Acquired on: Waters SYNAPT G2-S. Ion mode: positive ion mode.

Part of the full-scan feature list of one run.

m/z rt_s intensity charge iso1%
214.921 265 4.8e2 - -
230.893 266 4.5e2 - -
84.960 267 5.4e2 - -
218.112 267 2.8e2 - -
122.061 267 2.3e2 - -
281.105 268 3.7e2 - -
136.933 269 2.9e2 - -
413.274 269 2.6e2 - -
194.121 269 5.0e2 - -
200.148 270 2.4e2 - -
193.933 270 2.4e2 - -
139.990 270 2.7e2 - -
141.962 270 4.2e2 - -
219.059 270 2.3e2 - -
219.061 271 3.5e2 - -
317.055 271 2.6e2 - -
284.242 271 2.3e2 - -
293.114 272 2.6e2 - -
193.933 272 2.4e2 - -
136.923 272 2.9e2 - -
295.094 272 3.3e2 - -
191.943 272 2.9e2 - -
284.302 272 2.9e2 - -
230.893 273 3.5e2 - -
137.966 273 2.4e2 - -
295.090 274 2.9e2 - -
192.945 275 3.0e2 - -
171.151 276 5.0e2 - -
284.242 276 2.5e2 - -
194.120 276 4.4e2 - -
137.989 277 2.8e2 - -
284.240 279 3.1e2 - -
162.114 280 3.9e2 - -
103.039 281 3.7e2 - -
284.297 281 2.3e2 - -
281.103 281 2.5e2 - -
219.061 282 3.5e2 - -
191.944 282 2.4e2 - -
195.915 282 2.4e2 - -
161.015 283 2.4e2 - -
98.962 283 3.4e2 - -
219.058 284 3.2e2 - -
156.044 284 3.1e2 - -
191.146 285 2.8e2 - -
149.025 286 3.7e2 - -
163.041 286 2.4e2 - -
139.990 286 2.6e2 - -
192.163 286 2.4e2 - -
157.086 286 3.3e2 - -
200.149 288 2.5e2 - -
183.116 289 2.9e2 - -
191.146 289 3.2e2 - -
156.044 290 3.0e2 - -
218.112 290 2.3e2 - -
194.122 291 2.9e2 - -
219.055 291 2.5e2 - -
214.923 291 5.5e2 - -
281.101 292 2.9e2 - -
191.943 292 2.4e2 - -
171.151 292 4.0e2 - -
193.933 292 3.0e2 - -
295.093 292 2.6e2 - -
194.119 293 5.6e2 - -
191.146 293 4.0e2 - -
141.961 294 4.1e2 - -
171.151 294 2.9e2 - -
413.272 294 3.1e2 - -
137.988 296 3.6e2 - -
218.110 297 3.2e2 - -
281.106 297 2.6e2 - -
233.082 297 2.5e2 - -
191.145 298 4.7e2 - -
137.989 298 4.1e2 - -
230.893 299 4.4e2 - -
171.154 300 2.8e2 - -
192.160 300 2.5e2 - -
102.013 300 2.3e2 - -
233.083 301 3.0e2 - -
157.086 301 4.5e2 - -
141.960 301 3.4e2 - -
293.114 301 3.0e2 - -
295.093 301 2.7e2 - -
173.082 302 4.0e2 - -
149.025 302 2.8e2 - -
194.120 303 3.7e2 - -
104.009 304 3.1e2 - -
413.274 304 2.8e2 - -
84.960 304 5.7e2 - -
137.989 305 3.6e2 - -
284.242 306 3.0e2 - -
317.057 308 2.6e2 - -
183.116 308 2.5e2 - -
214.921 308 4.6e2 - -
194.120 309 3.9e2 - -
173.081 309 4.5e2 - -
302.084 310 3.2e2 - -
232.158 310 3.7e2 - -
171.151 310 3.6e2 - -
284.240 311 3.1e2 - -
214.920 311 4.9e2 - -
485.365 311 4.0e2 - -
137.989 311 4.3e2 - -
144.083 311 3.3e2 - -
156.044 313 3.0e2 - -
195.915 313 3.2e2 - -
293.114 313 2.7e2 - -
191.943 314 2.5e2 - -
139.990 314 2.8e2 - -
72.937 314 5.0e2 - -
173.079 314 2.8e2 - -
284.241 314 2.4e2 - -
199.183 314 2.4e2 - -
230.894 315 3.9e2 - -
192.163 315 2.5e2 - -
191.146 315 4.9e2 - -
190.936 315 2.5e2 - -
200.148 315 2.6e2 - -
173.080 315 3.8e2 - -
141.960 316 4.0e2 - -
149.025 317 2.5e2 - -
281.105 317 2.4e2 - -
102.013 317 2.9e2 - -
171.151 318 3.4e2 - -
173.051 318 3.4e2 - -
301.082 318 5.2e2 - -
141.961 319 4.1e2 - -
191.144 319 2.6e2 - -
136.933 320 2.6e2 - -
98.962 320 4.1e2 - -
317.054 320 2.4e2 - -
230.894 321 3.7e2 - -
192.162 321 2.4e2 - -
171.152 321 3.8e2 - -
151.925 321 2.4e2 - -
214.920 321 4.2e2 - -
149.026 322 2.9e2 - -
104.010 322 3.5e2 - -
171.150 323 3.0e2 - -
293.113 324 3.1e2 - -
317.053 324 2.5e2 - -
195.915 325 2.7e2 - -
190.936 325 2.4e2 - -
413.271 326 2.8e2 - -
183.115 326 2.9e2 - -
295.093 326 2.4e2 - -
191.943 327 2.4e2 - -
219.054 327 2.4e2 - -
293.112 327 2.4e2 - -
277.110 327 2.9e2 - -
161.097 327 2.5e2 - -
239.153 327 3.7e2 - -
281.104 328 2.8e2 - -
136.933 328 2.4e2 - -
243.186 328 3.9e2 - -
485.365 328 3.1e2 - -
141.960 328 4.7e2 - -
317.053 328 2.6e2 - -
191.145 330 5.8e2 - -
200.149 331 3.1e2 - -
219.058 331 5.3e2 - -
139.990 332 3.3e2 - -
149.025 333 3.2e2 - -
156.044 333 3.7e2 - -
284.241 333 3.0e2 - -
102.014 333 3.0e2 - -
157.088 333 2.8e2 - -
171.151 334 3.5e2 - -
183.115 334 2.4e2 - -
295.093 334 2.4e2 - -
192.162 334 2.5e2 - -
413.276 334 2.4e2 - -
191.943 334 2.3e2 - -
100.958 334 2.6e2 - -
293.112 335 2.9e2 - -
190.937 335 2.5e2 - -
137.966 335 3.0e2 - -
102.014 336 2.7e2 - -
171.153 336 3.6e2 - -
144.082 336 2.7e2 - -
192.950 336 3.5e2 - -
413.273 336 2.9e2 - -
141.963 336 2.7e2 - -
301.086 336 2.4e2 - -
104.009 337 2.7e2 - -
214.920 337 5.0e2 - -
157.085 337 5.2e2 - -
230.893 337 3.1e2 - -
191.944 337 2.5e2 - -
194.120 337 4.0e2 - -
191.145 337 5.3e2 - -
192.163 337 4.3e2 - -
219.059 338 3.4e2 - -
171.151 338 3.4e2 - -
231.123 338 2.5e2 - -
183.115 338 2.9e2 - -
114.092 339 2.4e2 - -
199.182 339 2.7e2 - -
72.937 339 5.1e2 - -
144.083 339 2.7e2 - -
141.960 339 3.8e2 - -
200.146 339 2.4e2 - -
261.131 340 3.6e2 - -
149.025 340 2.5e2 - -
219.059 340 4.4e2 - -
214.921 340 4.0e2 - -
139.989 340 2.7e2 - -
173.082 342 2.8e2 - -
190.937 342 2.7e2 - -
284.242 343 2.9e2 - -
191.944 343 2.4e2 - -
144.082 344 4.4e2 - -
261.132 344 2.6e2 - -
179.066 344 2.8e2 - -
114.092 345 2.8e2 - -
141.960 345 3.0e2 - -
225.112 345 2.5e2 - -
183.116 345 3.1e2 - -
275.051 345 2.7e2 - -
230.893 346 4.0e2 - -
293.113 346 3.0e2 - -
141.960 348 5.6e2 - -
84.960 348 5.5e2 - -
284.299 348 2.5e2 - -
195.915 348 2.8e2 - -
215.092 349 2.9e2 - -
429.246 349 2.5e2 - -
317.055 349 2.5e2 - -
219.057 350 3.0e2 - -
114.092 350 2.6e2 - -
192.161 350 2.9e2 - -
104.010 350 3.6e2 - -
225.112 350 3.2e2 - -
183.115 350 2.8e2 - -
284.242 351 2.7e2 - -
200.147 351 3.2e2 - -
173.080 351 3.1e2 - -
245.103 351 2.3e2 - -
190.938 352 2.5e2 - -
158.100 352 3.2e2 - -
191.943 352 2.7e2 - -
157.085 352 3.5e2 - -
321.135 352 3.1e2 - -
281.102 353 2.5e2 - -
219.061 353 2.7e2 - -
413.273 354 3.4e2 - -
114.092 354 2.4e2 - -
191.945 354 2.7e2 - -
102.014 354 2.5e2 - -
158.098 354 5.7e2 - -
157.085 355 3.2e2 - -
114.093 355 3.2e2 - -
171.151 355 3.7e2 - -
231.123 356 4.3e2 - -
194.121 356 3.5e2 - -
149.025 356 2.8e2 - -
137.990 356 4.8e2 - -
429.248 357 2.5e2 - -
161.099 357 2.5e2 - -
219.058 357 4.4e2 - -
183.117 359 2.7e2 - -
156.044 359 3.4e2 - -
173.083 359 3.3e2 - -
192.952 359 2.8e2 - -
293.111 359 2.3e2 - -
194.120 360 3.9e2 - -
231.125 360 3.6e2 - -
192.162 360 2.9e2 - -
284.241 360 2.7e2 - -
261.135 361 3.5e2 - -
190.937 361 2.6e2 - -
214.920 361 5.2e2 - -
295.093 362 2.4e2 - -
173.083 362 3.4e2 - -
194.120 363 3.2e2 - -
230.893 363 3.0e2 - -
284.300 365 3.1e2 - -
112.957 365 2.3e2 - -
173.080 366 3.1e2 - -
84.960 367 5.7e2 - -
317.053 367 2.8e2 - -
219.058 368 5.0e2 - -
158.098 368 4.3e2 - -
192.163 368 3.7e2 - -
102.014 369 2.4e2 - -
413.275 369 2.6e2 - -
268.914 369 3.2e2 - -
156.043 369 2.9e2 - -
199.183 369 2.4e2 - -
200.148 370 2.7e2 - -
171.151 370 4.6e2 - -
194.121 371 4.0e2 - -
191.944 371 2.9e2 - -
102.013 371 3.2e2 - -
365.163 372 3.3e2 - -
344.232 372 2.4e2 - -
219.058 372 3.6e2 - -
284.243 372 2.9e2 - -
231.122 373 5.1e2 - -
157.085 373 3.2e2 - -
201.112 373 3.0e2 - -
171.152 373 3.7e2 - -
281.102 374 2.8e2 - -
195.916 374 2.4e2 - -
219.058 374 3.7e2 - -
293.113 375 3.4e2 - -
158.098 375 3.3e2 - -
219.060 375 3.1e2 - -
284.241 376 3.4e2 - -
413.276 376 2.4e2 - -
192.161 376 3.2e2 - -
230.893 376 2.8e2 - -
214.921 377 5.1e2 - -
104.009 377 3.3e2 - -
100.957 377 3.0e2 - -
161.097 377 3.0e2 - -
195.914 378 3.5e2 - -
281.102 378 3.0e2 - -
229.108 378 2.4e2 - -
144.083 379 2.3e2 - -
102.014 380 3.0e2 - -
194.118 380 2.7e2 - -
170.098 380 2.4e2 - -
219.057 380 4.1e2 - -
116.977 382 3.2e2 - -
141.960 382 3.1e2 - -
136.933 382 2.5e2 - -
151.925 383 3.3e2 - -
190.936 383 2.8e2 - -
295.093 384 2.6e2 - -
317.054 384 2.5e2 - -
413.274 384 2.8e2 - -
300.203 384 2.8e2 - -
599.396 384 2.4e2 1 44
214.116 384 3.0e2 - -
245.139 385 3.0e2 - -
219.058 385 3.5e2 - -
156.044 385 3.3e2 - -
141.960 385 2.9e2 - -
200.148 386 2.6e2 - -
141.961 386 3.6e2 - -
268.914 386 2.5e2 - -
158.098 387 3.6e2 - -
295.091 387 3.0e2 - -
161.098 387 2.8e2 - -
137.966 388 2.4e2 - -
170.099 388 2.6e2 - -
231.124 388 3.1e2 - -
409.194 389 3.9e2 - -
195.915 389 2.8e2 - -
171.152 390 4.0e2 - -
171.102 390 3.1e2 - -
190.935 390 2.4e2 - -
173.081 390 4.1e2 - -
293.113 390 2.8e2 - -
156.044 390 2.6e2 - -
149.025 390 4.1e2 - -
257.103 390 3.9e2 - -
177.115 390 2.6e2 - -
409.190 391 5.9e2 - -
372.237 391 3.6e2 - -
173.082 391 4.6e2 - -
281.103 391 3.3e2 - -
231.104 391 2.4e2 - -
155.072 392 2.3e2 - -
194.121 392 3.3e2 - -
171.101 392 2.9e2 - -
201.890 393 2.6e2 - -
302.084 393 2.6e2 - -
191.942 394 3.3e2 - -
413.272 394 2.7e2 - -
140.070 394 2.5e2 - -
174.188 395 4.2e2 - -
136.933 395 2.4e2 - -
317.054 396 3.2e2 - -
284.241 396 3.2e2 - -
183.115 396 3.2e2 - -
177.130 396 2.5e2 - -
214.921 397 4.8e2 - -
141.960 399 4.2e2 - -
199.154 399 3.6e2 - -
191.146 399 5.8e2 - -
231.102 399 4.5e2 - -
300.202 399 3.6e2 - -
182.964 400 2.4e2 - -
599.402 400 3.6e2 - -
199.183 401 3.1e2 - -
413.272 401 3.0e2 - -
281.105 402 2.6e2 - -
151.924 403 2.8e2 - -
139.989 403 3.9e2 - -
156.044 403 2.6e2 - -
281.103 403 2.4e2 - -
100.957 404 3.8e2 - -
173.081 404 3.2e2 - -
293.113 404 2.8e2 - -
157.085 404 2.5e2 - -
284.299 404 2.4e2 - -
171.151 404 4.0e2 - -
133.088 404 2.8e2 - -
192.162 405 3.3e2 - -
